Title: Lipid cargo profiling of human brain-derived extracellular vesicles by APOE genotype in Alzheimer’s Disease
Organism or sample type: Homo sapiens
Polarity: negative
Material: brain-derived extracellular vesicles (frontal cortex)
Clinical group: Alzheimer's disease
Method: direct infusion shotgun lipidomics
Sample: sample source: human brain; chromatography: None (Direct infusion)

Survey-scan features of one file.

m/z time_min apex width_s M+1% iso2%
838.941 0.03 1.5e5 5 - -
967.926 0.03 1.4e5 5 - -
876.626 0.03 1.4e5 5 49 -
724.949 0.03 1.4e5 5 - -
924.934 0.03 1.3e5 5 - -
913.583 0.03 1.3e5 5 - -
794.548 0.04 5.7e6 5 47 28
885.551 0.04 4.8e6 5 51 -
768.533 0.04 2.5e6 5 42 26
765.569 0.04 2.3e6 6 43 27
777.566 0.04 1.4e6 5 44 9
822.580 0.04 9.4e5 5 46 28
856.539 0.04 7.5e5 5 43 -
860.640 0.04 6.9e5 5 52 17
721.504 0.04 6.8e5 5 33 -
737.538 0.04 6.7e5 6 43 -
857.520 0.04 6.2e5 5 44 -
847.647 0.04 6.1e5 5 - -
766.517 0.04 5.2e5 5 51 -
844.645 0.04 4.8e5 6 53 30
792.533 0.04 4.5e5 5 53 -
793.601 0.04 4.5e5 5 48 -
701.514 0.04 4.1e5 5 - -
848.545 0.04 4.0e5 5 53 24
848.640 0.04 3.5e5 6 84 25
827.561 0.04 3.4e5 5 36 -
763.553 0.04 3.3e5 5 - -
883.536 0.04 3.2e5 5 61 -
891.646 0.04 3.2e5 5 - -
808.550 0.04 3.2e5 5 49 -
704.945 0.04 2.9e5 5 - -
919.639 0.04 2.8e5 5 - -
837.550 0.04 2.8e5 5 - -
861.551 0.04 2.7e5 5 48 -
821.632 0.04 2.6e5 5 39 -
844.564 0.04 2.6e5 5 37 -
849.663 0.04 2.5e5 5 - -
921.655 0.04 2.5e5 5 - -
904.656 0.04 2.4e5 5 69 -
909.551 0.04 2.3e5 5 45 -
888.670 0.04 2.1e5 5 67 -
931.521 0.04 1.9e5 5 55 -
983.921 0.04 1.8e5 5 - -
832.551 0.04 1.8e5 5 - -
802.523 0.04 1.8e5 5 - -
876.671 0.04 1.6e5 5 64 -
852.577 0.04 1.6e5 4 55 -
836.581 0.04 1.5e5 5 - -
764.524 0.04 1.5e5 5 - -
833.520 0.04 1.5e5 5 - -
852.506 0.04 1.4e5 5 - -
888.566 0.04 1.4e5 5 - -
943.430 0.04 1.3e5 4 - -
817.536 0.04 1.3e5 5 - -
577.456 0.04 1.3e5 5 - -
775.550 0.05 5.3e5 6 41 -
766.540 0.05 4.1e5 5 42 -
820.564 0.05 3.9e5 5 61 -
854.936 0.05 3.3e5 5 23 -
820.934 0.05 2.8e5 5 - -
688.950 0.05 2.5e5 5 - -
774.529 0.05 2.5e5 5 - -
788.945 0.05 2.1e5 5 - -
758.535 0.05 2.1e5 5 - -
738.948 0.05 2.1e5 5 - -
920.849 0.05 1.9e5 5 - -
833.932 0.05 1.8e5 4 - -
760.514 0.06 8.4e5 5 - -
790.554 0.06 7.8e5 5 16 16
592.950 0.06 5.4e5 5 22 -
654.949 0.06 4.6e5 5 - -
754.942 0.06 3.7e5 5 - -
920.927 0.06 3.4e5 5 21 -
846.550 0.06 2.7e5 5 61 -
804.939 0.06 2.7e5 5 - -
770.937 0.06 2.3e5 5 - -
991.920 0.06 2.0e5 5 - -
674.952 0.06 1.6e5 5 - -
866.593 0.06 1.6e5 5 - -
836.541 0.07 7.6e5 5 - -
838.562 0.07 6.9e5 5 - -
576.955 0.07 5.2e5 5 - -
986.840 0.07 4.8e5 5 22 -
814.562 0.07 4.7e5 5 41 -
584.952 0.07 4.5e5 5 - -
824.547 0.07 3.2e5 5 - -
773.535 0.07 3.0e5 5 - -
700.529 0.07 2.9e5 5 - -
817.581 0.07 2.1e5 5 - -
952.838 0.07 2.1e5 5 - -
870.930 0.07 1.9e5 5 - -
840.576 0.07 1.8e5 5 61 -
941.924 0.07 1.6e5 5 - -
886.846 0.07 1.6e5 5 - -
909.428 0.07 1.3e5 5 - -
890.934 0.07 1.3e5 5 - -
816.533 0.08 2.9e5 5 - -
858.661 0.09 1.5e5 5 57 -
635.339 0.42 5.0e5 2 - -
644.964 0.42 3.1e5 2 - -
